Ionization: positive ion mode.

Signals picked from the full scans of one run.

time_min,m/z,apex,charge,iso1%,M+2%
1.90,250.038,1.1e5,1,10,-
1.90,93.070,3.6e4,1,11,-
1.91,281.075,2.3e4,-,-,-
1.92,307.064,5.2e4,1,10,-
1.92,166.087,5.8e5,1,8,1
1.92,153.041,5.2e4,1,5,-
1.93,367.151,3.4e4,1,19,-
1.94,617.203,4.8e4,1,23,4
1.96,320.099,3.5e5,1,10,-
1.96,336.070,4.0e4,1,14,8
1.96,342.165,4.0e4,1,14,4
1.97,152.058,2.5e5,-,-,-
1.97,488.235,8.9e4,1,19,4
1.97,298.115,2.9e4,1,14,-
1.97,310.129,1.6e5,1,12,2
1.98,602.195,4.7e4,1,22,-
1.98,328.140,4.4e4,1,14,-
1.98,305.087,3.9e5,1,9,1
1.98,137.047,1.4e5,1,5,-
1.98,587.183,1.2e5,1,20,4
1.98,321.059,4.4e4,1,12,9
1.99,166.079,1.4e5,-,-,-
2.00,221.093,3.3e4,1,12,-
2.01,330.164,2.6e4,-,-,-
2.02,214.918,1.0e6,-,-,-
2.02,84.959,9.1e5,-,-,-
2.02,186.923,2.0e5,-,-,-
2.02,232.929,1.1e5,-,-,-
2.02,279.094,6.3e4,-,-,-
2.02,398.197,4.7e4,-,-,-
2.02,173.132,4.6e4,-,-,-
2.02,316.053,2.9e4,-,-,-
2.02,88.952,2.8e4,-,-,-
2.02,214.091,5.3e4,-,-,-
2.02,330.168,2.4e4,-,-,-
2.03,326.146,7.9e4,1,12,-
2.03,143.998,7.9e4,-,-,-
2.03,194.104,7.6e4,1,10,-
2.03,308.086,6.0e4,1,10,-
2.04,427.224,3.1e4,2,44,-
2.06,273.061,2.4e4,-,-,-
2.06,311.126,2.8e4,1,12,-
2.06,113.963,2.3e4,-,-,-
2.07,295.130,3.4e4,1,14,-
2.07,280.126,3.9e4,-,-,-
2.09,427.141,4.4e4,1,20,7
2.10,172.073,2.1e5,1,5,-
2.10,128.047,4.9e4,-,-,-
2.11,217.107,1.3e5,-,-,-
2.11,220.120,7.2e4,-,-,-
2.11,242.100,3.2e4,-,-,-
2.13,230.141,7.2e4,1,12,-
2.13,233.149,2.8e4,-,-,-
2.13,334.113,2.6e5,1,10,1
2.13,180.089,8.2e4,-,-,-
2.13,312.132,3.4e4,1,14,-
2.13,350.087,3.3e4,1,13,7
2.14,384.115,2.8e4,1,14,-
2.15,260.149,6.0e4,1,12,-
2.15,247.128,7.0e4,1,10,-
2.18,209.129,1.5e5,1,11,1
2.18,243.136,4.2e4,1,13,-
2.19,267.173,7.0e5,1,12,-
2.20,260.149,1.2e5,-,-,-
2.21,543.277,2.6e4,-,-,-
2.22,232.157,1.7e5,1,10,-
2.22,125.987,1.5e5,-,-,-
2.23,365.213,1.1e5,2,35,-
2.24,302.195,2.9e4,1,15,-
2.27,296.136,2.2e5,1,11,-
2.27,229.155,5.3e4,-,-,-
2.27,97.992,4.0e4,-,-,-
2.27,164.094,2.9e4,-,-,-
2.27,476.760,3.5e4,2,52,-
2.27,318.177,2.6e4,3,49,-
2.29,142.977,2.4e4,-,-,-
2.30,261.130,7.0e4,1,9,-
2.33,188.462,3.5e4,-,-,-
2.33,146.342,2.4e4,-,-,-
2.33,188.075,4.9e6,-,-,-
2.33,146.062,2.5e6,1,8,-
2.33,144.082,1.8e6,1,7,-
2.33,118.066,1.6e6,1,6,-
2.33,189.076,1.3e6,1,8,-
2.33,117.059,3.7e5,-,-,-
2.33,143.074,3.6e5,-,-,-
2.33,159.094,2.8e5,-,-,-
2.33,115.055,2.7e5,1,10,-
2.33,188.321,2.4e5,1,2,-
2.33,132.081,2.4e5,1,8,-
2.33,447.136,2.3e5,1,20,3
2.33,142.065,1.8e5,-,-,-
2.33,130.066,1.1e5,1,13,-
2.33,227.081,1.0e5,1,10,-
2.33,160.079,7.2e4,-,-,-
2.33,171.064,5.7e4,-,-,-
2.33,689.169,5.7e4,1,33,-
2.33,243.047,5.5e4,1,8,-
2.33,485.359,4.0e4,1,24,-
2.33,91.054,3.7e4,1,7,-
2.33,170.194,3.0e4,-,-,-
2.33,470.334,3.0e4,1,26,-
2.33,284.071,2.4e4,1,17,-
2.34,289.049,6.6e4,-,-,-
2.34,205.097,1.6e5,1,9,1
2.34,306.039,2.3e4,1,11,-
2.35,261.143,3.6e4,-,-,-
2.42,261.147,1.5e5,-,-,-
2.42,448.574,3.5e4,3,63,-
2.42,362.192,2.9e4,1,14,-
2.43,231.173,2.4e4,-,-,-
2.44,158.097,1.4e5,1,10,-
2.44,305.158,8.7e4,1,10,-
2.44,283.175,2.3e4,-,-,-
2.44,155.155,1.1e5,1,8,-
2.45,143.998,6.5e4,-,-,-
2.48,425.738,3.7e4,2,41,-
2.49,294.136,1.5e5,1,12,2
2.50,454.250,8.6e4,2,48,-
2.51,344.181,2.5e4,-,-,-
2.52,214.918,1.1e6,1,4,-
2.52,84.959,9.4e5,-,-,-
2.52,186.923,2.1e5,-,-,-
2.52,344.878,2.0e5,-,-,-
2.52,232.929,1.1e5,-,-,-
2.52,298.043,6.6e4,-,-,-
2.52,279.095,5.8e4,-,-,-
2.52,88.951,2.3e4,-,-,-
2.53,510.583,1.2e5,3,74,-
2.53,295.130,6.4e4,1,15,-
2.56,327.200,4.0e4,1,14,-
2.56,344.226,2.8e4,1,14,-
2.56,349.184,8.6e4,1,11,-
2.58,358.200,4.6e4,-,-,-
2.59,295.165,3.4e4,1,15,-
2.59,246.170,2.4e4,-,-,-
2.61,316.212,2.6e5,1,13,2
2.62,442.591,4.2e4,1,8,-
2.63,181.097,3.2e4,1,10,-
2.63,285.203,1.7e5,2,28,-
2.63,357.248,4.8e4,1,14,-
2.63,470.335,3.9e4,1,24,4
2.63,569.401,3.0e4,1,28,-
2.66,393.208,7.1e4,1,15,-
2.66,388.253,5.0e4,1,15,-
2.66,371.224,2.6e4,1,17,-
2.67,371.228,2.6e4,1,17,-
2.68,181.097,3.9e4,1,10,-
2.69,543.616,5.4e4,3,90,-
2.71,214.090,5.1e4,-,-,-
2.72,245.128,3.7e4,1,16,-
2.73,332.216,2.7e4,-,-,-
2.75,432.279,6.8e4,1,17,-
2.75,437.235,6.4e4,1,14,-
2.75,599.389,3.8e4,1,27,-
2.78,397.227,6.5e4,2,38,-
2.80,253.118,5.8e4,1,11,-
2.81,243.133,3.2e4,-,-,-
2.82,578.307,4.6e4,3,92,-
2.83,476.305,5.7e4,1,17,4
2.84,481.261,4.1e4,1,18,3
2.87,469.750,1.1e5,-,-,-
2.87,469.501,9.8e4,2,44,-
2.87,625.666,4.0e4,3,105,-
2.87,393.452,3.9e4,-,-,-
2.88,393.202,4.4e4,2,43,-
2.91,520.331,4.1e4,1,19,-
2.91,525.287,2.6e4,1,20,-
2.92,517.289,2.4e4,2,46,-
2.97,564.358,2.4e4,1,25,-
2.99,459.483,4.0e4,-,-,-
2.99,459.228,3.6e4,2,55,-
3.00,183.186,3.2e4,1,11,-
3.02,214.918,1.0e6,1,4,-
3.02,84.959,9.4e5,-,-,-
3.02,186.923,2.0e5,-,-,-
3.02,344.878,1.9e5,-,-,-
3.02,232.929,1.0e5,-,-,-
3.02,298.043,5.9e4,-,-,-
3.02,279.094,5.8e4,-,-,-
3.03,472.770,4.4e4,2,50,-
3.03,179.063,4.5e4,1,10,5
3.04,283.096,3.4e4,-,-,-
3.04,226.105,3.0e4,-,-,-
3.04,142.052,2.8e4,-,-,-
3.04,151.057,2.3e4,2,15,-
3.04,186.112,3.1e4,-,-,-
3.06,258.215,5.4e4,-,-,-
3.07,515.420,3.8e4,1,28,-
3.08,251.023,4.4e4,1,11,-
3.08,205.018,2.9e4,1,8,-
3.09,336.166,6.9e4,1,15,-
3.10,423.575,2.7e4,3,74,-
3.10,505.590,2.6e4,-,-,-
3.12,470.761,4.0e4,2,50,-
3.12,506.271,3.1e4,2,58,-
3.12,506.520,2.9e4,-,-,-
3.14,713.686,3.4e4,3,123,-
3.15,559.346,4.2e4,1,25,-
3.15,239.088,3.7e4,1,10,-
